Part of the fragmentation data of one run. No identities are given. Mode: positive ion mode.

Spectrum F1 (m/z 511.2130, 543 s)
|| Mass || I ||
|| 89.066 || 100 ||
|| 91.053 || 44 ||
|| 100.079 || 42 ||
|| 119.087 || 72 ||
|| 128.056 || 42 ||
|| 137.097 || 42 ||
|| 249.154 || 39 ||
|| 255.083 || 51 ||
|| 281.170 || 51 ||
|| 333.126 || 52 ||
|| 433.183 || 68 ||
|| 433.203 || 66 ||
|| 451.277 || 90 ||
|| 471.201 || 53 ||

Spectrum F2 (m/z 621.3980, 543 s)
|| Mass || I ||
|| 140.076 || 40 ||
|| 223.126 || 47 ||
|| 278.151 || 92 ||
|| 301.092 || 63 ||
|| 309.179 || 52 ||
|| 349.164 || 53 ||
|| 369.144 || 69 ||
|| 464.733 || 60 ||
|| 470.961 || 100 ||
|| 508.128 || 50 ||
|| 576.205 || 45 ||
|| 585.337 || 45 ||
|| 586.963 || 89 ||
|| 603.436 || 40 ||

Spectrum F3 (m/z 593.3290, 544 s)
|| Mass || I ||
|| 149.109 || 66 ||
|| 219.121 || 28 ||
|| 235.162 || 59 ||
|| 266.101 || 27 ||
|| 278.071 || 27 ||
|| 327.205 || 37 ||
|| 400.146 || 30 ||
|| 421.163 || 28 ||
|| 493.279 || 35 ||
|| 499.118 || 30 ||
|| 510.946 || 29 ||
|| 528.790 || 27 ||
|| 549.357 || 100 ||
|| 562.347 || 32 ||

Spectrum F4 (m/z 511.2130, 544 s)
|| Mass || I ||
|| 119.088 || 73 ||
|| 171.106 || 19 ||
|| 215.052 || 35 ||
|| 265.095 || 43 ||
|| 365.250 || 19 ||
|| 393.139 || 24 ||
|| 393.162 || 100 ||
|| 413.149 || 19 ||
|| 431.138 || 19 ||
|| 433.171 || 27 ||
|| 433.194 || 79 ||
|| 453.244 || 19 ||
|| 475.272 || 23 ||
|| 481.805 || 27 ||

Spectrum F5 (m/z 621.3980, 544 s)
|| Mass || I ||
|| 125.020 || 68 ||
|| 280.791 || 31 ||
|| 334.992 || 38 ||
|| 335.227 || 59 ||
|| 367.158 || 46 ||
|| 414.129 || 35 ||
|| 453.119 || 46 ||
|| 462.115 || 32 ||
|| 478.322 || 84 ||
|| 502.178 || 80 ||
|| 527.289 || 36 ||
|| 580.300 || 100 ||
|| 581.303 || 45 ||
|| 603.386 || 50 ||

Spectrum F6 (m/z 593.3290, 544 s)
|| Mass || I ||
|| 136.129 || 11 ||
|| 227.146 || 8 ||
|| 250.160 || 9 ||
|| 282.185 || 8 ||
|| 323.152 || 20 ||
|| 324.148 || 9 ||
|| 370.204 || 11 ||
|| 405.196 || 7 ||
|| 410.479 || 9 ||
|| 467.311 || 13 ||
|| 507.285 || 12 ||
|| 552.121 || 8 ||
|| 562.190 || 8 ||
|| 593.333 || 100 ||

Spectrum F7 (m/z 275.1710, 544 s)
|| Mass || I ||
|| 91.056 || 54 ||
|| 93.076 || 87 ||
|| 105.074 || 72 ||
|| 107.087 || 48 ||
|| 109.026 || 29 ||
|| 115.054 || 29 ||
|| 117.077 || 45 ||
|| 123.117 || 38 ||
|| 129.073 || 34 ||
|| 147.114 || 100 ||
|| 153.030 || 38 ||
|| 178.094 || 38 ||
|| 179.100 || 43 ||
|| 179.107 || 100 ||

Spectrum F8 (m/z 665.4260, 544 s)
|| Mass || I ||
|| 123.947 || 89 ||
|| 191.914 || 46 ||
|| 320.170 || 100 ||
|| 335.291 || 72 ||
|| 337.071 || 49 ||
|| 337.178 || 49 ||
|| 345.141 || 43 ||
|| 367.153 || 69 ||
|| 393.178 || 54 ||
|| 442.237 || 49 ||
|| 497.063 || 44 ||
|| 578.312 || 64 ||
|| 582.021 || 100 ||
|| 625.044 || 61 ||

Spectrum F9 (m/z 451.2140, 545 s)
|| Mass || I ||
|| 141.074 || 31 ||
|| 177.139 || 41 ||
|| 195.125 || 36 ||
|| 200.941 || 28 ||
|| 203.117 || 26 ||
|| 227.107 || 26 ||
|| 251.127 || 28 ||
|| 293.206 || 33 ||
|| 367.164 || 100 ||
|| 384.170 || 31 ||
|| 393.299 || 30 ||
|| 410.140 || 35 ||
|| 410.198 || 34 ||
|| 411.218 || 54 ||

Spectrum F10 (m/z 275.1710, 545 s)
|| Mass || I ||
|| 67.053 || 37 ||
|| 91.066 || 64 ||
|| 94.076 || 37 ||
|| 120.986 || 45 ||
|| 123.038 || 44 ||
|| 147.121 || 47 ||
|| 149.098 || 45 ||
|| 150.102 || 42 ||
|| 179.114 || 100 ||
|| 189.080 || 41 ||
|| 211.093 || 37 ||
|| 234.146 || 41 ||
|| 235.176 || 78 ||
|| 261.160 || 44 ||

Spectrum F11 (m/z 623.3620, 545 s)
|| Mass || I ||
|| 123.052 || 13 ||
|| 164.081 || 10 ||
|| 172.105 || 7 ||
|| 194.105 || 7 ||
|| 258.161 || 8 ||
|| 317.064 || 6 ||
|| 370.147 || 9 ||
|| 392.141 || 6 ||
|| 408.298 || 9 ||
|| 429.767 || 11 ||
|| 464.042 || 14 ||
|| 559.301 || 9 ||
|| 605.412 || 10 ||
|| 623.360 || 100 ||

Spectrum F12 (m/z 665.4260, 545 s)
|| Mass || I ||
|| 197.121 || 49 ||
|| 235.168 || 49 ||
|| 241.069 || 56 ||
|| 265.213 || 60 ||
|| 309.181 || 51 ||
|| 319.256 || 76 ||
|| 497.092 || 76 ||
|| 528.800 || 51 ||
|| 557.130 || 44 ||
|| 580.370 || 65 ||
|| 584.990 || 100 ||
|| 585.217 || 53 ||
|| 619.067 || 47 ||
|| 629.169 || 47 ||

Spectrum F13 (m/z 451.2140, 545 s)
|| Mass || I ||
|| 126.060 || 46 ||
|| 137.063 || 28 ||
|| 154.016 || 34 ||
|| 157.060 || 29 ||
|| 158.161 || 28 ||
|| 210.083 || 100 ||
|| 223.116 || 44 ||
|| 315.204 || 50 ||
|| 321.182 || 28 ||
|| 363.246 || 28 ||
|| 367.157 || 88 ||
|| 369.152 || 59 ||
|| 373.230 || 35 ||
|| 435.230 || 26 ||

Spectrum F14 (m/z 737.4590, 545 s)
|| Mass || I ||
|| 112.114 || 57 ||
|| 284.190 || 47 ||
|| 315.189 || 49 ||
|| 374.789 || 45 ||
|| 425.138 || 45 ||
|| 452.122 || 49 ||
|| 476.297 || 47 ||
|| 484.147 || 45 ||
|| 529.360 || 75 ||
|| 530.316 || 51 ||
|| 602.266 || 47 ||
|| 652.449 || 100 ||
|| 655.874 || 72 ||
|| 708.863 || 60 ||

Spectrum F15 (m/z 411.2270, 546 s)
|| Mass || I ||
|| 149.099 || 54 ||
|| 173.020 || 25 ||
|| 179.144 || 36 ||
|| 203.151 || 28 ||
|| 225.127 || 59 ||
|| 236.118 || 25 ||
|| 263.115 || 45 ||
|| 268.076 || 25 ||
|| 282.125 || 40 ||
|| 283.126 || 39 ||
|| 296.079 || 100 ||
|| 331.237 || 30 ||
|| 337.188 || 69 ||
|| 393.204 || 42 ||

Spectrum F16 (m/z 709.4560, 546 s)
|| Mass || I ||
|| 129.072 || 41 ||
|| 160.082 || 89 ||
|| 280.860 || 46 ||
|| 389.100 || 52 ||
|| 458.211 || 60 ||
|| 501.169 || 40 ||
|| 501.309 || 43 ||
|| 544.261 || 49 ||
|| 556.115 || 92 ||
|| 558.300 || 41 ||
|| 568.437 || 100 ||
|| 606.051 || 44 ||
|| 669.254 || 44 ||
|| 684.330 || 51 ||

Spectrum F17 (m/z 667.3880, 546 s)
|| Mass || I ||
|| 179.053 || 47 ||
|| 195.106 || 96 ||
|| 197.155 || 40 ||
|| 275.130 || 55 ||
|| 365.119 || 45 ||
|| 367.204 || 49 ||
|| 413.857 || 43 ||
|| 427.994 || 47 ||
|| 499.156 || 75 ||
|| 505.329 || 66 ||
|| 538.328 || 68 ||
|| 579.324 || 42 ||
|| 636.289 || 100 ||
|| 665.389 || 57 ||

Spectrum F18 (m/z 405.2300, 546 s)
|| Mass || I ||
|| 108.060 || 76 ||
|| 197.079 || 41 ||
|| 203.146 || 41 ||
|| 203.188 || 47 ||
|| 222.001 || 42 ||
|| 230.106 || 44 ||
|| 234.196 || 41 ||
|| 249.155 || 44 ||
|| 255.133 || 54 ||
|| 306.119 || 100 ||
|| 318.213 || 47 ||
|| 347.252 || 80 ||
|| 387.247 || 71 ||
|| 405.235 || 64 ||

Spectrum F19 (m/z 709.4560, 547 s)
|| Mass || I ||
|| 133.089 || 34 ||
|| 335.223 || 24 ||
|| 368.027 || 34 ||
|| 427.284 || 37 ||
|| 449.210 || 24 ||
|| 462.163 || 100 ||
|| 468.344 || 48 ||
|| 506.258 || 29 ||
|| 561.813 || 53 ||
|| 575.077 || 30 ||
|| 593.747 || 37 ||
|| 633.824 || 26 ||
|| 664.308 || 27 ||
|| 701.301 || 30 ||

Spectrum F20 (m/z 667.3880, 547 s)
|| Mass || I ||
|| 127.075 || 51 ||
|| 305.071 || 57 ||
|| 327.205 || 51 ||
|| 338.098 || 62 ||
|| 433.113 || 100 ||
|| 440.196 || 57 ||
|| 550.822 || 49 ||
|| 560.267 || 49 ||
|| 578.419 || 58 ||
|| 581.191 || 53 ||
|| 621.347 || 77 ||
|| 621.382 || 72 ||
|| 622.169 || 55 ||
|| 632.349 || 53 ||

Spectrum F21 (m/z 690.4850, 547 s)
|| Mass || I ||
|| 86.104 || 48 ||
|| 89.057 || 53 ||
|| 133.084 || 93 ||
|| 161.119 || 84 ||
|| 171.176 || 92 ||
|| 177.114 || 90 ||
|| 215.205 || 44 ||
|| 404.170 || 56 ||
|| 446.223 || 42 ||
|| 547.328 || 45 ||
|| 631.414 || 83 ||
|| 673.477 || 100 ||
|| 673.510 || 58 ||
|| 690.490 || 79 ||

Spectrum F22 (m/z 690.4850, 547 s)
|| Mass || I ||
|| 89.057 || 52 ||
|| 89.065 || 35 ||
|| 113.061 || 35 ||
|| 117.097 || 55 ||
|| 133.086 || 100 ||
|| 171.173 || 27 ||
|| 177.110 || 31 ||
|| 177.116 || 73 ||
|| 259.231 || 97 ||
|| 353.231 || 36 ||
|| 441.282 || 28 ||
|| 466.078 || 32 ||
|| 673.472 || 35 ||
|| 690.483 || 31 ||

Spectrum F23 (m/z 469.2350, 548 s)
|| Mass || I ||
|| 95.090 || 43 ||
|| 107.090 || 37 ||
|| 229.092 || 39 ||
|| 231.183 || 40 ||
|| 233.152 || 40 ||
|| 244.111 || 100 ||
|| 254.090 || 69 ||
|| 271.124 || 85 ||
|| 317.172 || 98 ||
|| 328.082 || 58 ||
|| 331.157 || 70 ||
|| 353.292 || 45 ||
|| 429.224 || 42 ||
|| 433.308 || 55 ||

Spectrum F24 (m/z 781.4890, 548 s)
|| Mass || I ||
|| 430.218 || 2 ||
|| 434.162 || 2 ||
|| 468.040 || 2 ||
|| 583.922 || 2 ||
|| 635.331 || 7 ||
|| 667.407 || 4 ||
|| 687.237 || 2 ||
|| 701.702 || 3 ||
|| 710.671 || 3 ||
|| 744.976 || 3 ||
|| 763.856 || 3 ||
|| 764.533 || 4 ||
|| 773.108 || 3 ||
|| 781.491 || 100 ||

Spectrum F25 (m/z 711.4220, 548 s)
|| Mass || I ||
|| 297.255 || 20 ||
|| 362.809 || 46 ||
|| 411.195 || 20 ||
|| 435.241 || 43 ||
|| 514.893 || 23 ||
|| 534.813 || 41 ||
|| 554.214 || 20 ||
|| 593.350 || 26 ||
|| 629.349 || 30 ||
|| 641.428 || 22 ||
|| 667.125 || 22 ||
|| 670.323 || 20 ||
|| 682.032 || 100 ||
|| 705.755 || 21 ||

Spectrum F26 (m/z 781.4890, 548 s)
|| Mass || I ||
|| 152.066 || 2 ||
|| 247.175 || 2 ||
|| 314.144 || 2 ||
|| 346.872 || 2 ||
|| 361.172 || 2 ||
|| 605.346 || 3 ||
|| 635.976 || 2 ||
|| 637.854 || 2 ||
|| 676.352 || 2 ||
|| 714.959 || 2 ||
|| 735.438 || 2 ||
|| 741.065 || 2 ||
|| 744.800 || 2 ||
|| 781.495 || 100 ||

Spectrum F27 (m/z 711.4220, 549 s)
|| Mass || I ||
|| 225.079 || 36 ||
|| 251.102 || 100 ||
|| 328.228 || 42 ||
|| 388.118 || 35 ||
|| 426.777 || 38 ||
|| 436.092 || 33 ||
|| 594.736 || 48 ||
|| 601.177 || 38 ||
|| 641.764 || 35 ||
|| 659.829 || 41 ||
|| 667.393 || 39 ||
|| 670.209 || 58 ||
|| 693.471 || 35 ||
|| 703.309 || 43 ||

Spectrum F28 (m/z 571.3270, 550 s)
|| Mass || I ||
|| 229.052 || 59 ||
|| 265.103 || 54 ||
|| 268.109 || 57 ||
|| 273.084 || 44 ||
|| 307.216 || 56 ||
|| 339.256 || 80 ||
|| 341.219 || 44 ||
|| 355.158 || 54 ||
|| 384.928 || 54 ||
|| 393.173 || 48 ||
|| 459.304 || 100 ||
|| 529.345 || 44 ||
|| 542.109 || 44 ||
|| 550.289 || 51 ||

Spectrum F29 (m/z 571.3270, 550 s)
|| Mass || I ||
|| 131.102 || 98 ||
|| 159.141 || 100 ||
|| 285.129 || 62 ||
|| 291.151 || 53 ||
|| 309.189 || 64 ||
|| 324.186 || 56 ||
|| 347.203 || 100 ||
|| 353.227 || 89 ||
|| 355.190 || 56 ||
|| 382.200 || 80 ||
|| 462.220 || 69 ||
|| 483.209 || 53 ||
|| 514.167 || 62 ||
|| 530.302 || 56 ||

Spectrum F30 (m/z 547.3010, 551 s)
|| Mass || I ||
|| 238.202 || 8 ||
|| 247.159 || 12 ||
|| 251.091 || 9 ||
|| 267.105 || 8 ||
|| 278.176 || 100 ||
|| 279.180 || 21 ||
|| 280.187 || 8 ||
|| 320.174 || 21 ||
|| 322.205 || 14 ||
|| 327.147 || 8 ||
|| 408.873 || 12 ||
|| 424.793 || 8 ||
|| 431.345 || 18 ||
|| 507.328 || 15 ||

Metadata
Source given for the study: cover crops
Preparation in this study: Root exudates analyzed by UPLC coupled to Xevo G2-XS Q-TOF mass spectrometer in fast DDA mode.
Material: root exudate
Study: CoverCrop RootExudates LCMS/MS DDA
Keywords: cover crops
